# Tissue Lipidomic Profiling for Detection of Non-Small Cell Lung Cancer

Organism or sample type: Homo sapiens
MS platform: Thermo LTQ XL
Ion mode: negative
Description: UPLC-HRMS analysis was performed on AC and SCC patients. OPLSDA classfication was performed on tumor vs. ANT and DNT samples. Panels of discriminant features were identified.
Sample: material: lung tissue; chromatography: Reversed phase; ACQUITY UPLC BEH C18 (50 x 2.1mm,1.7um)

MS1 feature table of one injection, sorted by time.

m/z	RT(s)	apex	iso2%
116.3268	137	8.3e4	-
164.0343	137	7.8e4	-
427.2875	137	7.6e4	-
250.8471	137	7.4e4	-
126.0184	137	7.2e4	-
162.8924	137	6.8e4	-
115.0195	137	6.3e4	-
467.9714	137	6.3e4	-
219.0671	137	6.1e4	-
175.0139	137	5.5e4	-
249.0786	138	4.0e5	-
162.8380	138	3.6e5	-
139.0058	138	3.3e5	-
160.8409	138	3.2e5	-
199.8043	138	3.2e5	-
231.9313	138	2.6e5	-
199.8490	138	2.3e5	-
134.8934	138	2.2e5	-
177.8591	138	1.9e5	-
212.8491	138	1.7e5	-
201.8473	138	1.6e5	-
129.0181	138	1.6e5	-
196.8420	138	1.3e5	-
265.0735	138	1.2e5	-
187.8602	138	1.2e5	-
164.8352	138	1.2e5	-
255.8220	138	1.0e5	-
380.7143	138	9.4e4	-
210.8482	138	9.3e4	-
481.2989	138	8.9e4	-
201.8014	138	8.7e4	-
275.0690	138	8.4e4	-
314.8831	138	7.7e4	-
133.0130	138	7.2e4	-
595.2621	138	6.9e4	-
136.8905	138	6.4e4	-
206.0713	138	6.2e4	-
190.0250	138	5.8e4	-
217.0725	138	5.7e4	-
124.0391	138	5.5e4	-
